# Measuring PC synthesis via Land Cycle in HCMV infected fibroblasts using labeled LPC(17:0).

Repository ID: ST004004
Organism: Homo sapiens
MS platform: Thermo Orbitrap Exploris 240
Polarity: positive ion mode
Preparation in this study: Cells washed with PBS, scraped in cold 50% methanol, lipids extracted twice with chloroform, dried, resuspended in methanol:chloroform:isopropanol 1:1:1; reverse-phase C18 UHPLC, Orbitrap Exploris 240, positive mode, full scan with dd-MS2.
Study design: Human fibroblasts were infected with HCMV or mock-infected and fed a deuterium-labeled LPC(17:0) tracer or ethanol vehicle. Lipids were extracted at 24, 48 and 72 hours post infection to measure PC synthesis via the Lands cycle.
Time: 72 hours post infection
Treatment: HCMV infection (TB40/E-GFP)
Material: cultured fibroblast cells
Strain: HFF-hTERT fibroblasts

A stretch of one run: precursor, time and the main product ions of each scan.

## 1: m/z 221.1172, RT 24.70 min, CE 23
[221.117, 1000]
[202.078, 250]
[90.977, 159]
[58.061, 50]
[135.906, 48]
[168.880, 45]
[200.940, 44]
[181.113, 41]

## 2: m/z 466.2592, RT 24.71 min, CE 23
[342.732, 1000]
[228.966, 912]
[376.863, 805]
[131.157, 796]
[117.005, 781]
[85.971, 779]
[148.091, 740]

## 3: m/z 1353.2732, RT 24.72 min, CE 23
[797.074, 1000]
[1283.539, 972]
[256.202, 913]
[936.036, 892]

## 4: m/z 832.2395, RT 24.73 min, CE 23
[355.070, 1000]
[299.062, 327]
[221.085, 243]
[239.095, 231]
[429.088, 167]
[415.037, 163]
[281.052, 156]
[228.968, 153]
[359.030, 126]
[345.342, 115]
[138.109, 103]
[477.306, 97]

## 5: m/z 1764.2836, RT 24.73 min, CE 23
[228.969, 1000]
[150.494, 251]
[829.429, 240]
[903.541, 231]
[1365.232, 212]
[393.873, 211]
[635.286, 210]
[1366.484, 209]
[586.362, 209]
[198.403, 206]
[921.089, 204]
[446.884, 199]
[721.007, 198]
[197.314, 192]

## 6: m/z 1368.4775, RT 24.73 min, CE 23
[483.765, 1000]
[278.356, 997]
[266.005, 960]
[323.373, 939]

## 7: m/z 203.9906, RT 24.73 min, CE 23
[203.991, 1000]
[96.898, 166]
[71.103, 127]
[120.051, 121]

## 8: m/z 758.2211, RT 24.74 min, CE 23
[299.061, 1000]
[429.088, 683]
[503.108, 602]
[415.037, 554]
[355.070, 428]
[281.051, 414]
[359.028, 318]
[239.095, 237]
[221.085, 194]
[228.964, 114]
[225.043, 101]
[149.045, 86]
[295.104, 77]
[475.006, 69]
[341.018, 67]
[477.203, 62]
[167.056, 62]
[157.833, 54]
[190.813, 51]
[387.298, 50]

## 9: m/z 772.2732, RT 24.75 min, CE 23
[369.120, 1000]
[228.963, 957]
[357.021, 955]
[525.760, 863]
[165.943, 818]
[86.947, 818]
[296.043, 800]

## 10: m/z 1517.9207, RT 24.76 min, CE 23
[228.963, 1000]
[227.303, 825]
[493.726, 793]
[1288.270, 781]
[246.527, 767]
[451.965, 746]
[1149.917, 744]
[607.731, 739]
[370.675, 734]
[195.939, 724]
[224.736, 663]
[176.201, 637]
[166.833, 608]

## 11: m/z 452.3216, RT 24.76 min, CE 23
[202.089, 1000]
[228.967, 790]
[387.974, 525]
[151.873, 499]
[58.015, 476]
[77.019, 470]
[120.030, 463]

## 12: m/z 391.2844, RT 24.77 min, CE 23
[202.066, 1000]
[228.968, 845]
[92.129, 667]
[226.895, 618]
[103.046, 595]
[284.765, 539]

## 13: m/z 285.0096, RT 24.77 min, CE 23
[228.964, 1000]
[236.981, 511]
[198.207, 431]
[80.008, 411]
[56.934, 405]
[62.083, 404]

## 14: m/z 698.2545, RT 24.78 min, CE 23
[369.123, 1000]
[202.089, 999]
[228.971, 724]
[80.948, 670]
[617.406, 572]
[89.059, 569]
[498.825, 563]
[425.667, 546]
[200.147, 528]
[420.711, 520]
[212.958, 494]
[422.176, 491]

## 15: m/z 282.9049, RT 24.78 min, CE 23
[74.072, 1000]
[76.892, 974]
[72.074, 953]
[98.074, 874]
[68.041, 866]
[67.086, 830]

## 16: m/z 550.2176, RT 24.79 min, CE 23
[228.970, 1000]
[212.784, 177]
[261.788, 150]
[84.031, 145]

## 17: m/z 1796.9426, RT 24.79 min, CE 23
[1386.317, 1000]
[860.917, 819]
[347.678, 801]
[1136.445, 771]
[158.525, 695]
[263.154, 693]
[264.371, 669]

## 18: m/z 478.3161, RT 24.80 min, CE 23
[202.066, 1000]
[244.945, 491]
[170.065, 485]
[67.908, 468]
[346.266, 459]
[179.175, 454]
[150.940, 438]

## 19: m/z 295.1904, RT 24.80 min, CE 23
[228.971, 1000]
[202.066, 350]
[228.955, 340]
[252.067, 185]
[265.282, 174]
[58.000, 165]
[51.954, 163]
[192.089, 157]

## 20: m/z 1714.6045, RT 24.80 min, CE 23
[228.961, 1000]
[798.019, 882]
[456.486, 872]
[601.731, 791]
[168.464, 771]
[162.081, 707]

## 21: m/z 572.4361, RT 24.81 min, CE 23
[228.968, 1000]
[184.820, 625]
[380.816, 623]
[328.859, 585]
[238.846, 584]
[280.748, 582]
[101.907, 561]
[75.894, 553]
[511.154, 551]

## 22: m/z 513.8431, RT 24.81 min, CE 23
[79.065, 1000]
[501.403, 956]
[263.787, 938]
[336.334, 898]
[173.813, 892]

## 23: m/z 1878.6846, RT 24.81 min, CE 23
[202.089, 1000]
[342.315, 651]
[280.497, 609]
[1031.847, 589]
[632.742, 575]
[919.159, 574]
[987.278, 558]
[1150.084, 549]
[937.344, 531]
[166.859, 521]
[499.514, 510]
[177.469, 491]

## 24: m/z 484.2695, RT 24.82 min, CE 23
[228.965, 1000]
[248.002, 445]
[196.079, 441]

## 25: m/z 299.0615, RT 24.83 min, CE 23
[228.971, 1000]
[228.959, 719]
[219.049, 606]

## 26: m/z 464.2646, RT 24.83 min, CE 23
[202.089, 1000]
[360.349, 593]
[110.072, 439]
[358.214, 437]

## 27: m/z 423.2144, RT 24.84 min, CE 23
[423.214, 1000]
[228.964, 133]
[202.066, 105]
[88.978, 61]
[332.682, 61]
[349.779, 58]
[355.797, 54]
[369.002, 53]
[246.257, 53]
[390.106, 51]

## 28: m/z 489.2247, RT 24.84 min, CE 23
[489.225, 1000]
[228.965, 100]
[306.712, 50]
[421.893, 50]
[57.066, 50]
[353.998, 47]
[398.019, 46]

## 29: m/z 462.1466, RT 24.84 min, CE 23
[228.962, 1000]
[359.814, 760]
[208.255, 658]
[428.979, 654]
[328.930, 654]
[233.939, 636]
[150.936, 620]

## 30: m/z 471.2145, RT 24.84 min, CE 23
[471.214, 1000]
[325.710, 132]
[430.076, 130]
[64.049, 111]
[59.071, 106]

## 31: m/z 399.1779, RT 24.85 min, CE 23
[399.177, 1000]
[228.965, 49]
[184.072, 25]
[104.865, 23]
[223.935, 23]
[276.109, 22]
[217.072, 21]
[91.000, 21]

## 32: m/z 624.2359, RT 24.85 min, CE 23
[228.964, 1000]
[297.312, 595]
[123.970, 592]
[171.123, 584]
[123.856, 560]
[250.955, 516]
[599.001, 483]

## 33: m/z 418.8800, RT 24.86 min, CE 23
[307.269, 1000]
[139.840, 975]
[59.231, 961]
[62.255, 953]
[75.238, 922]
[77.790, 915]
[57.319, 909]
[93.998, 895]
[89.186, 889]
[51.762, 885]

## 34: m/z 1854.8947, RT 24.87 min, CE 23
[202.089, 1000]
[1827.440, 736]
[734.203, 663]
[842.409, 646]
[159.673, 562]
[600.332, 528]
[590.725, 510]

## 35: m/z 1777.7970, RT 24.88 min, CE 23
[943.543, 1000]
[1199.835, 986]
[228.971, 971]
[645.599, 959]
[216.120, 896]
[257.191, 863]
[192.277, 856]
[410.594, 846]
[523.048, 810]
[184.361, 808]

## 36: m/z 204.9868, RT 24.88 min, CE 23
[204.987, 1000]
[202.066, 301]
[54.914, 159]
[59.947, 155]
[58.993, 154]

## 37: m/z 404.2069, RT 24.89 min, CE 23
[398.157, 1000]
[228.966, 868]
[51.038, 820]
[59.939, 784]
[282.867, 772]
[142.878, 757]
[139.049, 733]

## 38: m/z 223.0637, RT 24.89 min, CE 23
[223.063, 1000]
[190.601, 210]
[191.319, 205]
[81.339, 203]
[49.995, 193]
[176.381, 182]
[115.504, 177]
[54.611, 169]

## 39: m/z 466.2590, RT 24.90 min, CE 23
[228.963, 1000]
[425.246, 656]
[90.062, 597]
[51.912, 580]

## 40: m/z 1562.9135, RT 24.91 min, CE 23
[228.959, 1000]
[228.975, 565]
[1454.150, 193]
[1074.658, 177]
[167.032, 174]
[232.176, 174]
[161.996, 171]
[365.582, 170]
[765.228, 169]
[519.625, 164]
